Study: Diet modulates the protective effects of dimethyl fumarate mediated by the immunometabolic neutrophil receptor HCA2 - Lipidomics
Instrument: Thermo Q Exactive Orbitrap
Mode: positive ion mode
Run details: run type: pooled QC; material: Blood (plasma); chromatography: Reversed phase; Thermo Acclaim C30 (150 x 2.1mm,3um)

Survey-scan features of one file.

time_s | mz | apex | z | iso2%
703 | 1644.1909 | 8.3e6 | 1 | -
703 | 926.5862 | 6.4e6 | 1 | 21
703 | 1632.2199 | 3.4e6 | 1 | 93
703 | 752.5601 | 3.3e6 | 1 | -
703 | 846.6357 | 3.2e6 | 1 | -
703 | 1602.1375 | 2.6e6 | 1 | -
703 | 1239.3936 | 2.5e6 | 2 | -
703 | 836.5098 | 2.5e6 | - | -
703 | 1579.1447 | 2.2e6 | - | -
703 | 1276.9060 | 2.1e6 | 2 | -
703 | 684.5573 | 2.0e6 | - | -
703 | 874.5720 | 1.9e6 | 1 | -
703 | 1636.6706 | 1.6e6 | - | -
703 | 2041.9841 | 1.5e6 | - | -
703 | 1251.3964 | 1.3e6 | - | -
703 | 1713.1858 | 1.2e6 | - | -
703 | 1701.1862 | 1.2e6 | 1 | 64
703 | 1282.3773 | 8.3e5 | - | -
703 | 1273.8894 | 6.5e5 | 2 | -
706 | 1598.2103 | 1.2e7 | 1 | 53
706 | 1694.2082 | 8.1e6 | 1 | 71
706 | 812.6979 | 7.3e6 | 1 | 17
706 | 1556.1632 | 6.8e6 | 1 | 48
706 | 812.5551 | 6.1e6 | 1 | 20
706 | 1586.2131 | 5.7e6 | 1 | -
706 | 796.5839 | 5.6e6 | - | -
706 | 1621.1958 | 5.0e6 | - | -
706 | 1610.2202 | 4.7e6 | 1 | 45
706 | 1252.4029 | 4.5e6 | 2 | -
706 | 1670.7117 | 3.7e6 | - | -
706 | 812.7202 | 2.9e6 | 1 | -
706 | 982.6889 | 2.8e6 | 1 | -
706 | 1264.4030 | 2.8e6 | 2 | -
706 | 1608.2132 | 2.7e6 | - | -
706 | 812.5151 | 2.4e6 | 1 | -
706 | 1657.7010 | 2.3e6 | 2 | -
706 | 1682.2040 | 2.0e6 | 1 | 87
706 | 1645.7011 | 1.9e6 | 1 | -
706 | 2483.8114 | 1.9e6 | - | -
706 | 1738.1969 | 1.8e6 | 1 | 78
706 | 1669.1913 | 1.8e6 | - | -
706 | 1705.2008 | 1.7e6 | - | -
706 | 2076.0033 | 1.6e6 | 1 | -
706 | 2052.0040 | 1.6e6 | 1 | -
706 | 1640.1922 | 1.5e6 | - | -
706 | 1661.2314 | 1.5e6 | - | -
706 | 2090.0137 | 1.5e6 | - | -
706 | 2054.9887 | 1.4e6 | - | -
706 | 1286.3965 | 1.3e6 | 2 | -
706 | 1654.2075 | 1.3e6 | 1 | -
706 | 2057.9972 | 1.3e6 | - | -
706 | 1299.3981 | 1.3e6 | - | -
706 | 1692.7012 | 1.1e6 | 2 | -
706 | 1630.2072 | 1.1e6 | 1 | -
706 | 1233.9025 | 1.1e6 | - | -
706 | 2097.9903 | 9.9e5 | - | -
706 | 1667.6911 | 9.9e5 | 2 | -
706 | 1612.6859 | 9.4e5 | - | -
706 | 1639.1884 | 9.0e5 | - | -
706 | 2062.9929 | 8.6e5 | 1 | -
706 | 2044.9933 | 8.5e5 | - | -
706 | 1688.6888 | 7.1e5 | 2 | -
710 | 1608.1987 | 2.2e6 | - | -
710 | 1227.3937 | 1.8e6 | 2 | -
710 | 847.0974 | 1.7e6 | 1 | -
710 | 1633.7027 | 1.5e6 | - | -
710 | 1640.6943 | 1.5e6 | - | -
710 | 835.0999 | 1.4e6 | 1 | -
710 | 1680.2120 | 1.3e6 | - | -
710 | 1221.3986 | 1.1e6 | 2 | -
710 | 1687.1756 | 1.1e6 | - | -
710 | 1616.1834 | 1.1e6 | - | -
710 | 1635.7008 | 9.2e5 | - | -
710 | 775.5283 | 8.8e5 | - | -
710 | 994.5736 | 8.2e5 | - | -
710 | 864.5744 | 7.2e5 | - | -
710 | 756.5552 | 5.6e5 | - | -
713 | 1588.1645 | 5.3e6 | 1 | 51
713 | 797.6549 | 4.9e6 | 1 | -
713 | 850.5711 | 2.5e6 | 1 | -
713 | 1714.1935 | 2.0e6 | 1 | 55
713 | 842.6023 | 1.6e6 | 1 | -
713 | 1607.2160 | 1.2e6 | - | -
717 | 902.5862 | 1.2e7 | 1 | 15
717 | 791.6145 | 3.3e6 | 1 | -
717 | 1532.2016 | 1.9e6 | 1 | 56
717 | 919.5762 | 1.8e6 | 1 | 20
717 | 1604.1975 | 1.1e6 | 1 | -
717 | 1207.9006 | 9.5e5 | 2 | -
717 | 971.5778 | 8.7e5 | - | -
717 | 943.5747 | 7.0e5 | - | -
719 | 742.5735 | 7.8e6 | 1 | -
719 | 1580.1983 | 2.9e6 | 1 | 63
719 | 816.5879 | 2.7e6 | 1 | -
719 | 1558.2163 | 2.5e6 | 1 | -
719 | 613.5562 | 2.2e6 | 1 | -
719 | 1554.1846 | 1.8e6 | 1 | -
719 | 605.5511 | 6.0e5 | - | -
719 | 829.6045 | 5.9e5 | - | -
719 | 1194.3913 | 5.5e5 | - | -
719 | 1579.1847 | 5.4e5 | - | -
722 | 1636.2338 | 1.7e6 | 1 | -
722 | 872.6537 | 1.1e6 | 1 | -
722 | 1106.5511 | 5.2e5 | - | -
722 | 1220.9031 | 3.9e5 | - | -
722 | 747.5410 | 3.6e5 | - | -
722 | 853.5683 | 2.8e5 | - | -
726 | 846.5985 | 1.2e7 | 1 | -
726 | 771.6395 | 1.3e6 | - | -
726 | 754.5750 | 1.2e6 | - | -
726 | 836.5808 | 1.2e6 | - | -
726 | 780.5518 | 1.0e6 | 1 | -
726 | 1038.5615 | 9.6e5 | 1 | -
726 | 1468.8902 | 8.7e5 | - | -
726 | 892.5578 | 8.5e5 | 1 | -
726 | 1490.8711 | 5.9e5 | 1 | -
726 | 982.5738 | 4.1e5 | - | -
726 | 1470.8982 | 3.6e5 | - | -
726 | 960.5435 | 2.7e5 | - | -
729 | 914.5862 | 2.3e6 | 1 | -
729 | 900.5722 | 5.5e5 | 1 | -
729 | 523.4729 | 4.4e5 | - | -
729 | 944.5565 | 4.2e5 | 1 | -
729 | 883.6680 | 3.7e5 | - | -
729 | 709.5158 | 3.0e5 | - | -
729 | 931.5796 | 2.6e5 | - | -
732 | 794.5708 | 4.5e6 | 1 | -
732 | 563.4653 | 2.6e6 | 1 | -
732 | 653.5509 | 1.3e6 | 1 | -
732 | 816.5513 | 7.0e5 | 1 | -
732 | 861.6851 | 6.9e5 | 1 | -
732 | 807.5733 | 6.0e5 | - | -
732 | 827.6654 | 5.0e5 | 1 | -
732 | 1012.5454 | 2.7e5 | - | -
732 | 866.5395 | 2.4e5 | - | -
735 | 639.4969 | 5.1e6 | 1 | -
735 | 691.5285 | 3.7e6 | 1 | 14
735 | 631.5670 | 3.2e6 | 1 | -
735 | 702.5448 | 2.0e6 | 1 | -
735 | 634.5416 | 1.2e6 | - | -
735 | 686.5731 | 1.1e6 | 1 | -
735 | 908.6242 | 1.1e6 | 1 | -
735 | 629.5522 | 1.0e6 | 1 | -
735 | 913.5777 | 8.6e5 | - | -
735 | 669.5462 | 7.8e5 | - | -
735 | 1401.0918 | 7.0e5 | 1 | -
735 | 1129.9576 | 6.1e5 | - | -
735 | 1335.0814 | 5.5e5 | 1 | -
735 | 935.5630 | 5.4e5 | - | -
735 | 599.5041 | 5.4e5 | - | -
735 | 617.5150 | 5.3e5 | - | -
735 | 792.5531 | 4.8e5 | - | -
737 | 589.4810 | 1.1e7 | 1 | 8
737 | 637.5564 | 3.3e6 | 1 | -
737 | 800.5594 | 2.8e6 | 1 | -
737 | 549.4884 | 2.4e6 | 1 | -
737 | 770.5705 | 2.4e6 | 1 | -
737 | 822.5410 | 1.6e6 | 1 | -
737 | 584.5259 | 1.3e6 | 1 | -
737 | 1155.9741 | 9.6e5 | 1 | -
737 | 804.5516 | 4.7e5 | 1 | -
737 | 958.5156 | 4.2e5 | - | -
737 | 1386.1011 | 3.6e5 | - | -
737 | 830.5673 | 2.9e5 | - | -
737 | 1425.0919 | 2.8e5 | 1 | -
740 | 660.5574 | 6.7e6 | 1 | 11
740 | 958.6906 | 3.8e6 | 1 | 23
740 | 643.5305 | 2.8e6 | 1 | -
740 | 844.6193 | 2.3e6 | 1 | -
740 | 625.5201 | 1.9e6 | 1 | -
740 | 681.4862 | 1.8e6 | - | -
740 | 589.5559 | 9.4e5 | - | -
740 | 980.6726 | 6.3e5 | - | -
740 | 1451.1081 | 5.5e5 | 1 | -
740 | 688.5882 | 3.7e5 | - | -
740 | 1437.1275 | 2.4e5 | 1 | -
742 | 822.6371 | 9.4e6 | 1 | -
742 | 770.6061 | 7.3e6 | 1 | -
742 | 890.5866 | 3.5e6 | 1 | -
742 | 1465.1235 | 1.6e6 | - | -
742 | 792.5893 | 1.3e6 | 1 | -
742 | 886.5917 | 1.0e6 | - | -
742 | 728.5602 | 8.9e5 | 1 | -
742 | 1503.1369 | 7.3e5 | 1 | -
742 | 1411.1115 | 6.4e5 | 1 | 45
742 | 339.2893 | 6.0e5 | - | -
742 | 907.5748 | 5.6e5 | - | -
742 | 1389.0932 | 5.5e5 | - | -
742 | 958.5736 | 5.1e5 | - | -
742 | 732.5539 | 3.9e5 | - | -
746 | 984.7059 | 4.7e6 | 1 | -
746 | 774.5425 | 3.6e6 | 1 | -
746 | 611.5409 | 2.9e6 | 1 | -
746 | 1464.8948 | 1.9e6 | 1 | 46
746 | 928.6020 | 1.7e6 | 1 | 18
746 | 1477.1214 | 1.5e6 | 1 | 60
746 | 1526.8667 | 1.4e6 | 1 | 42
746 | 605.5503 | 1.4e6 | 1 | -
746 | 838.5673 | 1.4e6 | - | -
746 | 1590.1831 | 1.1e6 | 1 | -
